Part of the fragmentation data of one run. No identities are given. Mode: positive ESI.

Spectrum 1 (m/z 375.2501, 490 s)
(105.0689, 11)
(109.1022, 5)
(113.0617, 9)
(121.0608, 5)
(122.1003, 5)
(123.1144, 7)
(131.0860, 6)
(135.1078, 5)
(145.0992, 7)
(375.2484, 100)

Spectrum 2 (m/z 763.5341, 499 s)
(379.2807, 50)
(380.2844, 13)
(381.2920, 4)
(393.2604, 100)
(394.2638, 21)
(395.2662, 4)
(403.2809, 28)
(404.2845, 22)
(405.2948, 29)
(406.3007, 8)

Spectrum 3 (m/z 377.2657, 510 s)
(81.0331, 6)
(93.0691, 9)
(95.0489, 18)
(98.9753, 6)
(109.1007, 7)
(113.0621, 13)
(119.0832, 6)
(147.1155, 9)
(375.2526, 11)
(377.2656, 100)

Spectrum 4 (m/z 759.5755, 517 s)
(184.0721, 5)
(303.2667, 7)
(379.2810, 29)
(380.2845, 7)
(403.2814, 100)
(404.2845, 24)
(405.2877, 3)

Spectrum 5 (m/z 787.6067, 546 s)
(184.0720, 48)
(185.0752, 3)
(405.2969, 100)
(406.3004, 26)
(407.3035, 4)
(784.5856, 4)
(785.5888, 3)

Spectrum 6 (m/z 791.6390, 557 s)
(146.9819, 2)
(184.0710, 12)
(185.0750, 3)
(393.2961, 3)
(405.2970, 100)
(406.3007, 61)
(407.3098, 21)
(408.3153, 4)
(409.3268, 2)

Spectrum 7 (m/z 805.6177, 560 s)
(405.2971, 100)
(406.3007, 25)
(407.3046, 4)
(423.3078, 80)
(424.3110, 20)
(425.3135, 3)

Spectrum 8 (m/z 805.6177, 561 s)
(146.9805, 8)
(403.2815, 10)
(405.2975, 86)
(406.3008, 19)
(407.3053, 3)
(423.3081, 100)
(424.3108, 27)
(425.3145, 3)
(623.5029, 5)
(747.4937, 7)

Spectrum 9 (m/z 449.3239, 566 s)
(389.3015, 11)
(447.3886, 4)
(449.3241, 100)

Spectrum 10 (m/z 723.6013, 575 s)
(723.6024, 100)

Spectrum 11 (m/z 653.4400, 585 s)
(182.0531, 8)
(195.0600, 16)
(223.0538, 8)
(345.1625, 12)
(347.1817, 100)
(348.1875, 32)
(417.2612, 44)
(419.2686, 10)
(559.2648, 8)
(653.4362, 13)

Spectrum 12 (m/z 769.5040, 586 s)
(164.0069, 8)
(184.0720, 76)
(195.0011, 100)
(361.1604, 7)
(575.5036, 15)
(576.5047, 9)
(629.5500, 13)
(630.5546, 8)
(766.5344, 8)
(769.4974, 30)

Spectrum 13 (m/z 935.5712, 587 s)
(311.2584, 2)
(312.2598, 1)
(335.2555, 1)
(572.4809, 1)
(657.3492, 3)
(658.3557, 1)
(681.3443, 2)
(682.3519, 1)
(773.5234, 1)
(935.5734, 100)

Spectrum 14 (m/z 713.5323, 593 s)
(250.2519, 11)
(262.2517, 100)
(263.2555, 17)
(280.2630, 15)
(516.4781, 27)
(517.4814, 9)
(534.4888, 24)
(575.5027, 15)
(696.5409, 8)
(713.5330, 10)

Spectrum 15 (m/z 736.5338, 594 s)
(184.0727, 12)
(185.0773, 1)
(733.5594, 1)
(734.5688, 1)
(736.5345, 100)

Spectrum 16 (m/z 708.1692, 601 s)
(140.0411, 8)
(225.0574, 7)
(287.0025, 7)
(305.1726, 17)
(355.0679, 8)
(357.0713, 15)
(358.0647, 8)
(361.0312, 7)
(579.5294, 8)
(708.1697, 100)

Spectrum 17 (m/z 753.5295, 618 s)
(182.0538, 27)
(184.0721, 100)
(195.0608, 29)
(214.0423, 9)
(264.1324, 11)
(345.1670, 64)
(346.1703, 11)
(347.1819, 95)
(348.1860, 21)
(753.5240, 9)

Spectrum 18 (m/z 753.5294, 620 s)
(182.0541, 17)
(184.0723, 99)
(195.0620, 13)
(221.0767, 12)
(264.1320, 32)
(345.1662, 100)
(346.1700, 18)
(347.1817, 35)
(348.1870, 9)
(753.5308, 11)

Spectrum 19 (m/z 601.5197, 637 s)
(95.0845, 11)
(107.0873, 5)
(109.0991, 6)
(123.1161, 5)
(147.1155, 5)
(263.2381, 7)
(265.2524, 5)
(599.4688, 6)
(599.5143, 6)
(601.5235, 100)

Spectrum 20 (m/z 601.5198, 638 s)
(95.0845, 8)
(109.1009, 14)
(123.1156, 6)
(135.1170, 8)
(137.1319, 7)
(147.1146, 6)
(263.2330, 8)
(545.4908, 7)
(599.4886, 7)
(601.5220, 100)

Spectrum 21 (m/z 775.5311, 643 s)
(184.0714, 8)
(321.2793, 3)
(495.2899, 10)
(521.3057, 9)
(523.3235, 3)
(601.5219, 3)
(602.5258, 3)
(721.4620, 3)
(773.5524, 10)
(775.5327, 100)

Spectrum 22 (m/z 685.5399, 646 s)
(175.1460, 6)
(179.1420, 15)
(303.2653, 12)
(331.2635, 100)
(332.2636, 22)
(333.2731, 22)
(337.2715, 15)
(405.2980, 13)
(683.4712, 6)
(685.5413, 69)

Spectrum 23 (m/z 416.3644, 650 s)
(122.0714, 5)
(123.0788, 4)
(137.0595, 3)
(150.0659, 33)
(151.0740, 100)
(152.0789, 13)
(164.0853, 3)
(177.0892, 7)
(191.1053, 22)
(416.3645, 31)

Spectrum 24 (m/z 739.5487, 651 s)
(329.1714, 5)
(461.2846, 17)
(462.2886, 4)
(580.5122, 4)
(603.5355, 4)
(637.5420, 5)
(679.5323, 5)
(736.5183, 4)
(737.5327, 11)
(739.5497, 100)

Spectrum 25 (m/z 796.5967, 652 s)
(182.0534, 36)
(184.0720, 31)
(195.0592, 37)
(335.2570, 63)
(339.2900, 60)
(345.1655, 100)
(347.1833, 63)
(519.2902, 49)
(523.3208, 47)
(635.4652, 30)

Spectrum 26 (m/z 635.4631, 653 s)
(121.1016, 5)
(283.2621, 6)
(301.2031, 5)
(311.2920, 6)
(335.2566, 14)
(339.2887, 8)
(357.2466, 5)
(632.4965, 8)
(633.5060, 9)
(635.4647, 100)

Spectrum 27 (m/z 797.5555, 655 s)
(169.0484, 4)
(182.0544, 15)
(195.0614, 19)
(214.0437, 9)
(347.1819, 100)
(348.1866, 18)
(361.1994, 8)
(417.2623, 5)
(435.2733, 6)
(797.5523, 13)

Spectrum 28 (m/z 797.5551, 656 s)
(182.0544, 13)
(195.0614, 12)
(214.0430, 7)
(319.1881, 9)
(347.1812, 100)
(348.1861, 23)
(349.1948, 13)
(361.1982, 9)
(435.2734, 7)
(797.5468, 9)

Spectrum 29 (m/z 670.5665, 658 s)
(207.0971, 6)
(263.1236, 6)
(311.2951, 6)
(337.2737, 11)
(339.2868, 21)
(545.3806, 100)
(546.3892, 5)
(601.5179, 8)
(657.5074, 9)
(667.4920, 6)

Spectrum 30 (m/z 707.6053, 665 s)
(578.5168, 1)
(705.5913, 3)
(707.6065, 100)

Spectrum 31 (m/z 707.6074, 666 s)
(578.5217, 5)
(687.5488, 2)
(705.4598, 3)
(705.5197, 4)
(705.5961, 19)
(707.6074, 100)

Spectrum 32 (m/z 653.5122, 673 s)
(295.1502, 3)
(303.2669, 3)
(319.2224, 4)
(378.2990, 3)
(609.4294, 3)
(651.4912, 5)
(653.5106, 100)

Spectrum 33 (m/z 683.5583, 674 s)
(362.3050, 2)
(607.3998, 1)
(663.4572, 2)
(681.5421, 6)
(683.5585, 100)

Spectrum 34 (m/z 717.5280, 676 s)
(181.0460, 77)
(253.0676, 54)
(265.1389, 44)
(337.1636, 46)
(403.2823, 63)
(462.2956, 100)
(475.3015, 78)
(546.3851, 43)
(699.5193, 68)
(715.5490, 57)

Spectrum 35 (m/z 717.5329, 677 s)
(181.0446, 46)
(253.0685, 61)
(265.1403, 45)
(403.2814, 45)
(462.2949, 53)
(475.3026, 40)
(587.3890, 100)
(588.4004, 43)
(699.5135, 43)
(715.5516, 45)

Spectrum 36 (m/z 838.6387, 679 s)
(838.6386, 100)

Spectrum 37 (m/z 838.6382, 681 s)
(838.6397, 100)

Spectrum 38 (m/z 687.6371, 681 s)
(684.5363, 4)
(685.4349, 69)
(685.5360, 11)
(685.6235, 4)
(687.6393, 100)

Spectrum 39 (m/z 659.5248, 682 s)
(319.2246, 4)
(321.2396, 8)
(377.2675, 4)
(439.2000, 4)
(551.3224, 3)
(599.5029, 2)
(656.5302, 5)
(657.4354, 2)
(657.5359, 19)
(659.5222, 100)

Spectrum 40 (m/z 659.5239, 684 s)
(321.2413, 18)
(322.2453, 6)
(339.2890, 6)
(340.2948, 4)
(599.4956, 4)
(656.4965, 4)
(656.5471, 4)
(657.4686, 3)
(657.5474, 28)
(659.5253, 100)

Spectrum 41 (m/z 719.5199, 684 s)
(141.0126, 4)
(303.2632, 6)
(445.2927, 7)
(597.4872, 5)
(601.4969, 81)
(602.4990, 30)
(603.5079, 7)
(717.5052, 7)
(717.5496, 5)
(719.5226, 100)

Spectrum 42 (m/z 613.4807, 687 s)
(283.2547, 6)
(611.3421, 4)
(613.4812, 100)

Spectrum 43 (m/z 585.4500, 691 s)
(529.3806, 6)
(530.3855, 4)
(585.4492, 100)

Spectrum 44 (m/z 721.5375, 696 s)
(148.9969, 4)
(603.5126, 29)
(604.5143, 12)
(607.3953, 5)
(619.5045, 15)
(620.5113, 9)
(621.5260, 6)
(685.4391, 3)
(719.5253, 6)
(721.5381, 100)

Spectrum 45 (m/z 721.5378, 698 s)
(144.0637, 10)
(495.2707, 6)
(551.3342, 6)
(603.5140, 24)
(604.5183, 15)
(607.3917, 5)
(619.5032, 9)
(663.4561, 9)
(719.5238, 29)
(721.5377, 100)

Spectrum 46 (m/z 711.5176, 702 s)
(299.2401, 6)
(333.2437, 6)
(384.3275, 10)
(609.4872, 57)
(610.4869, 25)
(611.4913, 13)
(612.5056, 5)
(709.5152, 8)
(709.5650, 10)
(711.5161, 100)

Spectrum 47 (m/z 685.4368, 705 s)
(685.4368, 100)
(685.5784, 1)

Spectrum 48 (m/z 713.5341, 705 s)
(125.0211, 2)
(333.2371, 3)
(403.2818, 2)
(611.5029, 26)
(612.5049, 14)
(613.5059, 3)
(711.5742, 4)
(713.5331, 100)

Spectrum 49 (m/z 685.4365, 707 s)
(685.4366, 100)

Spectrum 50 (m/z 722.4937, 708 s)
(495.2654, 10)
(496.2706, 3)
(551.3290, 11)
(552.3307, 4)
(607.3922, 12)
(608.3969, 5)
(663.4534, 8)
(664.4556, 3)
(685.4366, 100)
(686.4404, 25)

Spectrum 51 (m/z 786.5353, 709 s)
(123.0916, 4)
(124.0862, 100)
(125.0810, 36)
(126.0845, 3)
(127.0856, 3)
(128.1060, 3)
(184.0721, 53)
(607.3917, 4)
(663.4515, 5)
(784.5785, 6)

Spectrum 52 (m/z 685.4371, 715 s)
(90.9772, 3)
(331.2612, 1)
(615.4957, 48)
(616.4984, 16)
(617.5040, 5)
(683.5065, 1)
(683.5518, 5)
(685.4355, 100)

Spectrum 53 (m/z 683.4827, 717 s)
(90.9756, 3)
(495.2654, 6)
(551.3300, 4)
(615.4972, 100)
(616.4981, 45)
(617.4995, 8)
(663.4631, 3)
(680.5435, 3)
(681.5520, 4)

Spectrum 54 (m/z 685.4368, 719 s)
(615.4945, 76)
(616.4995, 34)
(617.5090, 5)
(683.5221, 6)
(685.4367, 100)

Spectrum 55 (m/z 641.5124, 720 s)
(237.1198, 2)
(283.2647, 5)
(311.2934, 5)
(638.5814, 2)
(638.6221, 3)
(639.4109, 3)
(639.6108, 3)
(641.5110, 100)

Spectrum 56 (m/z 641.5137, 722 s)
(283.2614, 5)
(311.2922, 4)
(641.5121, 100)

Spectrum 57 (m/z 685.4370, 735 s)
(401.2654, 4)
(615.4868, 5)
(683.5714, 5)
(685.4350, 100)

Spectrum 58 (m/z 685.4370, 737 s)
(683.5163, 4)
(683.5611, 3)
(685.4353, 100)

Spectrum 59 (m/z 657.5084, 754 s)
(102.0540, 4)
(353.2703, 10)
(375.2487, 6)
(376.2584, 3)
(380.3122, 6)
(381.2996, 7)
(575.5062, 9)
(576.5015, 6)
(597.4907, 10)
(657.5082, 100)

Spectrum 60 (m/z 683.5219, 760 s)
(379.2869, 8)
(380.2801, 5)
(381.2990, 6)
(401.2670, 9)
(403.2823, 10)
(601.5221, 14)
(602.5253, 11)
(623.4937, 7)
(681.5664, 6)
(683.5233, 100)

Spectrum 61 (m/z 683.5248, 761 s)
(381.3024, 7)
(401.2698, 4)
(403.2864, 5)
(601.5185, 10)
(617.5112, 6)
(623.5082, 7)
(680.5571, 4)
(681.5645, 7)
(683.5219, 100)

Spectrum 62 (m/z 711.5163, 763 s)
(643.5262, 100)
(644.5321, 53)
(645.5272, 10)

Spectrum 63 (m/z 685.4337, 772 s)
(617.4916, 4)
(618.5125, 4)
(682.5621, 4)
(685.4367, 100)

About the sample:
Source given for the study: food metagenome
Mass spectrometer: maXis
Preparation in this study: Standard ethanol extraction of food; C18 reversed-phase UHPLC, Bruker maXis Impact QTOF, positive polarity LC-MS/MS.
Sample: method: C18 UHPLC, positive mode, maXis Impact; extract: ethanol; material: Avocado_raw
Study: GFOP - Food - plate26 fruit/veg mixed
Keywords: GFOP, food, fruit, mixed foods
